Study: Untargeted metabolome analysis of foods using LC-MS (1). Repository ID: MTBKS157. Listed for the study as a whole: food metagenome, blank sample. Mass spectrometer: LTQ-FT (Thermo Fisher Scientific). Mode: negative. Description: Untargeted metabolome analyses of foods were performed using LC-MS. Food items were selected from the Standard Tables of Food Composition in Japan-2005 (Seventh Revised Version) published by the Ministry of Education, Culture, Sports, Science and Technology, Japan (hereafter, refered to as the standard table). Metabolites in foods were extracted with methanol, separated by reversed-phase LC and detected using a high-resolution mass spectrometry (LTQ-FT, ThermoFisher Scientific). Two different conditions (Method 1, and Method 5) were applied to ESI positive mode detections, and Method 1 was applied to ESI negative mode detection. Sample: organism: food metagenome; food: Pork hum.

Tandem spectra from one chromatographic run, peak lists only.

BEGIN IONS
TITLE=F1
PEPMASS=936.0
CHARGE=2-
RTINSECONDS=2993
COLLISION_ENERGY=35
442.2 17
670.2 22
696.7 15
705.5 22
706.2 29
712.5 20
726.1 15
735.4 36
769.7 84
810.4 95
811.0 50
816.2 20
819.0 31
828.1 19
853.3 119
859.6 27
868.3 776
869.0 49
877.3 27
890.2 20
905.3 198
906.2 18
912.3 999
913.2 34
914.1 32
918.3 171
919.1 38
921.3 283
922.2 15
927.2 570
1394.9 15
1411.7 41
1412.8 21
1539.9 16
1621.7 33
1622.9 18
END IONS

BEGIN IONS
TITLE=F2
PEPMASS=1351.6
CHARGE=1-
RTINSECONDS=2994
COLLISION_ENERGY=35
673.5 65
674.5 61
791.5 83
817.6 83
835.4 168
836.6 72
863.5 52
877.4 351
878.5 93
881.5 138
925.6 80
967.5 172
991.5 277
992.5 157
1009.4 194
1010.6 155
1025.6 90
1026.4 89
1043.5 236
1044.5 127
1061.7 65
1187.5 281
1188.7 247
1189.6 165
1190.6 95
1205.5 999
1206.5 473
1223.6 68
1247.7 280
1248.6 84
1291.6 223
1292.7 124
1309.6 460
1310.7 349
1333.5 382
1334.6 106
END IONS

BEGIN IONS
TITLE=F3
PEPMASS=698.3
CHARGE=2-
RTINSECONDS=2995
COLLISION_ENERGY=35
606.4 40
615.5 44
624.5 41
633.4 13
645.3 95
654.4 713
675.3 841
676.7 13
680.5 10
1231.6 24
1291.6 81
1351.6 999
END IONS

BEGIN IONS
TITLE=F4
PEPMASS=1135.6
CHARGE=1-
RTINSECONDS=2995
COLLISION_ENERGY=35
577.3 72
633.3 110
697.5 28
758.5 35
910.6 97
927.1 168
958.6 151
960.4 80
973.5 122
993.5 236
1012.0 300
1017.7 92
1026.2 664
1030.8 95
1034.7 174
1037.8 204
1042.8 46
1045.3 327
1050.0 64
1052.6 219
1067.7 57
1076.7 42
1079.9 116
1082.6 184
1087.4 53
1089.4 289
1090.5 481
1091.5 321
1093.7 79
1103.9 178
1108.0 173
1111.6 161
1113.1 999
1115.5 78
1116.5 239
1117.6 601
END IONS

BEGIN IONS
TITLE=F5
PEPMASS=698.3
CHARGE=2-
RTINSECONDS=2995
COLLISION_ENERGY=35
606.4 43
615.4 23
624.3 47
624.9 19
645.4 176
654.5 701
675.3 774
675.9 190
1231.7 15
1291.5 98
1292.7 25
1351.6 999
1352.7 193
END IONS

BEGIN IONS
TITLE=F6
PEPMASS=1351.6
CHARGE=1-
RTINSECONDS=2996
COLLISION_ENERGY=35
541.4 92
605.4 36
673.6 122
719.5 101
749.6 42
767.5 42
781.6 66
791.6 39
817.5 109
835.5 237
877.5 387
881.5 70
923.6 41
925.4 51
949.6 50
967.0 29
967.6 229
991.4 394
1009.6 245
1025.6 169
1027.5 92
1043.5 212
1061.5 29
1169.5 36
1187.6 398
1189.6 243
1205.5 999
1223.6 98
1229.3 55
1231.6 40
1247.6 381
1289.3 36
1291.5 200
1309.6 482
1315.5 49
1333.6 417
END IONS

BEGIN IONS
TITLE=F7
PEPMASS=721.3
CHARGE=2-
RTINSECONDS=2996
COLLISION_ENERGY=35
255.3 190
274.5 150
391.4 272
598.8 284
600.2 150
603.1 201
623.3 209
624.6 130
628.5 151
631.0 125
636.3 163
640.0 339
654.2 318
657.2 127
661.6 197
675.3 475
676.9 712
677.7 353
681.4 245
690.5 263
693.6 348
698.3 331
698.9 700
700.2 769
702.7 292
703.4 131
705.8 171
711.5 404
712.4 169
751.6 166
794.4 256
1179.3 191
1351.8 722
1352.6 999
1353.2 160
1396.9 128
END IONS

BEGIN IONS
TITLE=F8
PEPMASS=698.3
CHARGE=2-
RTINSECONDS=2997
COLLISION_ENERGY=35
606.4 77
615.4 54
624.4 52
645.4 130
654.4 683
675.2 839
992.6 10
1231.6 22
1291.5 120
1351.1 84
1351.7 999
END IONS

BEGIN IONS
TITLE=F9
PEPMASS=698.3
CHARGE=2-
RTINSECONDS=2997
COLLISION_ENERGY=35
606.4 48
615.5 28
624.5 40
645.5 118
654.4 604
655.0 60
675.4 852
1231.6 30
1291.5 97
1292.6 11
1351.6 999
1352.5 192
END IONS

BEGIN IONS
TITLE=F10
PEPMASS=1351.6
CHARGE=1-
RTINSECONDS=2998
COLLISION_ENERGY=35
541.6 40
587.6 45
605.5 87
671.9 41
673.5 160
731.3 31
739.4 33
749.6 50
767.3 47
791.4 72
817.4 187
835.6 216
863.6 46
877.5 487
881.7 90
907.4 40
923.6 49
925.5 35
949.6 89
967.5 210
991.4 293
1007.5 47
1009.6 379
1025.4 247
1043.6 331
1169.6 53
1171.7 34
1187.5 398
1189.6 198
1205.6 999
1223.6 147
1247.4 262
1289.4 46
1291.7 267
1309.7 577
1333.5 362
END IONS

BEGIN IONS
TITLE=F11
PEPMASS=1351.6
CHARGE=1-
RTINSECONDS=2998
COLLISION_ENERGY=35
673.5 118
719.4 82
767.7 82
781.6 79
791.4 79
817.6 105
835.5 253
836.6 116
877.5 457
878.6 148
881.5 96
967.5 228
968.6 87
991.4 440
992.6 69
1009.6 422
1010.5 84
1025.5 197
1027.6 81
1043.5 240
1044.5 109
1171.7 74
1187.6 384
1188.6 230
1189.6 287
1190.6 127
1205.6 999
1206.6 436
1247.6 235
1248.6 108
1291.7 240
1292.7 107
1309.6 503
1310.6 218
1333.5 486
1334.5 203
END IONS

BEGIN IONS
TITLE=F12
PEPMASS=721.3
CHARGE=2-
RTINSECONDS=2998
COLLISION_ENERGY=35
255.1 76
329.5 45
391.1 53
405.0 51
419.1 58
435.1 72
465.2 131
471.5 58
474.3 58
497.3 86
523.3 97
527.3 49
555.9 48
615.4 33
630.5 116
639.3 75
649.3 89
654.8 200
663.6 92
673.4 54
675.2 283
676.1 162
677.3 229
685.2 65
690.6 39
697.2 114
697.9 96
698.7 62
702.3 257
703.1 724
711.6 268
1303.7 64
1351.6 378
1352.6 999
1353.7 150
1407.6 53
END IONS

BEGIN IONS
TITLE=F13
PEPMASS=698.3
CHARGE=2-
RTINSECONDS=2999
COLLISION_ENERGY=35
606.3 16
615.4 31
616.1 15
624.3 50
645.3 103
654.4 787
655.2 20
666.3 10
675.3 981
676.0 124
1105.6 11
1231.6 23
1291.7 117
1292.5 18
1351.6 999
1352.7 260
END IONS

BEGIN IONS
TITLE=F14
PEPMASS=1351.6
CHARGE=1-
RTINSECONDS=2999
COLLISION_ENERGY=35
587.3 92
673.4 175
719.6 149
749.6 125
817.5 202
835.4 175
836.4 195
863.6 114
877.5 474
878.5 177
881.6 138
925.5 113
949.4 101
967.6 273
968.6 176
991.4 481
992.4 242
1009.6 392
1010.5 212
1025.5 280
1027.7 97
1043.4 209
1044.5 183
1061.8 88
1187.5 437
1188.4 356
1189.5 290
1205.5 999
1206.6 522
1247.5 216
1248.6 285
1291.7 338
1309.6 343
1310.6 362
1333.6 357
1334.6 290
END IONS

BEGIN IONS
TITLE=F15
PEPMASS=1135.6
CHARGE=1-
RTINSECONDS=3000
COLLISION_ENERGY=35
542.4 575
555.6 90
561.1 229
600.4 436
620.3 126
648.1 142
667.4 73
677.6 164
799.8 228
827.5 187
873.0 127
911.5 78
932.7 158
957.1 82
969.7 308
987.6 388
998.8 98
1006.6 97
1026.2 595
1035.4 133
1039.3 480
1071.8 242
1072.5 130
1074.7 99
1076.5 84
1083.2 414
1086.7 269
1091.3 209
1092.7 122
1097.1 69
1100.2 182
1100.8 209
1101.5 130
1113.5 241
1114.4 999
1118.3 345
END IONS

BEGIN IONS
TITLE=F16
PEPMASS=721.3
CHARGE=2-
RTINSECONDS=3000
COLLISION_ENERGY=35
215.0 32
359.1 66
391.7 38
465.2 38
471.3 65
479.3 71
483.3 32
496.9 40
504.3 122
508.8 59
521.5 39
553.2 79
587.2 43
591.5 47
611.3 30
617.2 37
625.4 37
631.3 174
649.2 103
655.3 56
668.0 38
669.3 34
675.3 333
676.5 149
677.5 95
683.2 53
698.3 68
702.5 302
703.6 34
711.6 58
712.5 114
992.4 51
1053.3 50
1310.8 67
1351.4 346
1352.6 999
END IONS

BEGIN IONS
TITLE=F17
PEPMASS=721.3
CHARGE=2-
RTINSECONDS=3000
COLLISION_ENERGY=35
269.2 246
302.2 181
370.3 527
391.3 761
451.2 277
465.3 189
480.5 441
508.2 471
563.8 225
587.4 532
592.2 272
677.6 231
678.5 76
687.4 552
689.6 433
690.2 503
703.2 95
703.8 999
704.6 173
1069.5 252
1352.5 94
1353.6 793
1354.9 186
END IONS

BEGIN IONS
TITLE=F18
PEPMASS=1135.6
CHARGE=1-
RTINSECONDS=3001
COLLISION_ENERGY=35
346.2 99
383.0 30
418.5 33
435.4 52
482.3 200
504.3 69
667.5 151
678.6 37
785.8 52
791.8 58
793.7 41
799.4 39
813.3 185
955.2 67
973.4 92
1000.5 91
1002.2 26
1007.4 63
1033.0 99
1040.4 20
1050.2 40
1061.6 86
1077.5 199
1088.6 176
1091.2 144
1094.9 73
1099.2 50
1101.5 33
1106.7 186
1107.5 20
1109.5 283
1114.4 999
1117.8 139
1118.8 82
END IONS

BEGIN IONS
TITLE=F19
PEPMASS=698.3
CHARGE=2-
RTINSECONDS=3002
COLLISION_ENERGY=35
606.5 27
607.1 18
615.3 50
615.9 18
624.3 30
624.9 10
633.9 11
645.5 193
654.5 999
655.5 15
675.3 971
675.9 415
1231.7 24
1232.6 15
1291.6 100
1292.6 62
1351.6 993
1352.6 580
1353.6 20
END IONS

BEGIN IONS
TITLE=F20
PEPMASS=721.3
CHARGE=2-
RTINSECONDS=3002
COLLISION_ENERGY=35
256.3 280
299.4 226
329.3 277
391.4 114
466.3 196
520.1 166
544.7 210
603.0 144
605.4 195
613.0 115
631.0 128
646.2 165
654.6 206
662.1 159
665.2 154
668.4 192
675.2 936
676.4 429
677.4 349
678.7 168
679.6 132
685.6 320
692.3 220
698.3 402
699.3 224
703.3 494
703.9 192
704.6 263
706.2 116
707.0 278
983.5 239
1070.2 154
1160.0 244
1280.3 122
1352.5 743
1353.7 999
END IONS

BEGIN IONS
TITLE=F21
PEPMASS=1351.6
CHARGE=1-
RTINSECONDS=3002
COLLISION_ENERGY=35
674.5 73
817.6 69
818.5 103
836.5 242
877.5 145
878.5 534
882.5 98
924.3 97
967.5 125
968.5 209
991.5 99
992.4 206
1009.4 133
1010.5 355
1025.8 74
1026.6 264
1043.6 83
1044.6 183
1045.5 69
1187.7 112
1188.6 471
1189.8 134
1190.6 206
1191.6 73
1206.0 178
1206.6 999
1207.7 180
1230.5 70
1248.5 263
1249.5 108
1292.8 216
1293.8 76
1310.6 466
1311.7 161
1334.4 488
1335.4 197
END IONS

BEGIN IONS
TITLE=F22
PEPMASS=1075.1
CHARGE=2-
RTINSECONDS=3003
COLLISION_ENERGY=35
342.8 65
473.5 61
553.5 60
595.3 67
598.5 120
605.5 180
673.5 368
702.9 83
719.4 239
745.5 83
763.7 170
781.8 201
784.9 90
851.4 253
889.4 109
895.8 91
907.2 75
913.6 141
920.7 80
952.6 137
1007.2 103
1013.7 138
1022.1 130
1026.5 106
1044.1 270
1051.0 121
1051.8 57
1053.8 169
1057.2 999
1058.1 277
1059.5 139
1060.7 59
1352.7 71
1534.6 51
1928.4 125
1986.9 213
END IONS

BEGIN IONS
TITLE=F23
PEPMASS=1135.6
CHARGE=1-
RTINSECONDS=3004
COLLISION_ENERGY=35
431.4 151
557.3 284
570.2 111
583.5 138
654.8 65
689.4 70
706.3 111
719.5 45
729.6 142
730.8 281
794.1 70
805.3 24
838.9 68
880.7 60
924.7 208
936.7 84
940.7 35
946.5 38
980.0 592
990.0 66
1040.3 75
1055.7 135
1056.9 122
1073.6 79
1077.8 32
1083.9 85
1092.7 53
1093.6 53
1096.9 75
1099.5 121
1105.1 518
1105.8 28
1114.0 835
1118.0 999
1118.9 47
END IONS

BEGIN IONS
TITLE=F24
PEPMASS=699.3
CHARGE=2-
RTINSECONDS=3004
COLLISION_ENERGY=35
606.6 34
615.5 38
624.5 35
645.4 153
654.6 685
675.4 999
677.1 11
1231.6 21
1291.5 82
1292.6 38
1351.6 895
1352.6 408
END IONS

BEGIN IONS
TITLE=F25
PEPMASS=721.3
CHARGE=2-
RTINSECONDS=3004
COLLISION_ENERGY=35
255.3 191
327.2 94
329.4 284
349.4 87
385.4 84
391.0 178
422.6 145
451.1 125
465.4 167
505.4 165
523.8 106
578.6 125
584.2 121
590.5 104
598.9 255
599.6 81
601.1 90
615.1 129
625.0 90
651.1 230
655.1 85
662.6 97
674.7 316
675.5 624
676.7 487
678.5 151
690.5 197
698.7 107
699.8 238
704.7 408
712.6 87
920.6 225
1190.4 160
1251.6 350
1352.6 305
1353.7 999
END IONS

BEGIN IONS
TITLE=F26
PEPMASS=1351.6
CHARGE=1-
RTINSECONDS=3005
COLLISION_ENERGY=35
673.4 82
674.5 139
792.5 69
818.5 80
836.0 145
836.7 203
877.5 226
878.5 353
882.6 115
967.6 86
968.6 273
991.3 148
992.5 252
993.3 83
1008.5 76
1009.5 76
1010.5 296
1026.5 204
1028.5 64
1043.6 78
1044.6 217
1187.9 92
1188.6 471
1189.6 160
1190.6 200
1205.8 183
1206.5 999
1207.5 240
1224.7 69
1248.7 269
1292.7 167
1293.6 72
1310.5 627
1311.7 180
1334.5 487
1335.3 118
END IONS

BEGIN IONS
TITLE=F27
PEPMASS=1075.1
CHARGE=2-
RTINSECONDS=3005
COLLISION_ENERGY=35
361.0 47
403.0 74
473.6 151
523.5 53
585.4 46
605.6 74
673.4 84
719.2 259
719.9 63
745.2 96
747.5 174
763.5 392
803.3 211
813.6 63
851.3 98
860.8 121
869.6 68
913.6 301
948.6 85
956.2 87
969.3 137
1009.1 200
1013.6 150
1020.2 67
1031.7 63
1044.0 56
1045.1 107
1045.7 55
1053.5 178
1057.3 999
1060.0 487
1060.7 139
1062.9 77
1134.5 43
1516.6 64
1999.8 64
END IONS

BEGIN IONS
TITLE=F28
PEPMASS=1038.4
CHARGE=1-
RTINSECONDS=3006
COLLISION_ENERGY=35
402.5 570
425.2 111
488.1 230
508.6 158
553.3 272
554.4 191
714.4 190
753.5 439
788.0 114
794.5 554
830.4 87
878.3 500
893.8 156
916.6 181
923.6 420
948.2 373
985.9 197
989.6 999
995.1 176
1002.5 240
1006.4 345
1007.6 604
1008.6 309
1016.2 707
1019.4 692
1020.6 878
1023.2 497
END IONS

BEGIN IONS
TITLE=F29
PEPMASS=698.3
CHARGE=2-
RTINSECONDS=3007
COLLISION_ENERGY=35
606.7 43
616.0 117
624.7 64
645.8 112
654.8 780
655.6 119
675.7 735
676.5 80
681.3 33
682.6 63
1000.3 31
1071.3 29
1292.1 63
1352.6 999
1353.6 180
END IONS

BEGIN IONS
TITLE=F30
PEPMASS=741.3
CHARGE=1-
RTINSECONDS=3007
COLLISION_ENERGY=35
223.2 22
228.9 10
241.2 91
242.7 12
300.2 34
301.1 24
305.1 14
339.2 14
342.3 11
363.0 13
385.2 70
395.6 33
396.3 27
397.2 11
414.3 189
415.3 45
439.4 625
440.4 107
499.3 83
515.6 11
517.4 999
527.3 10
569.5 37
609.4 13
683.6 23
684.4 21
705.7 15
709.8 11
723.4 391
END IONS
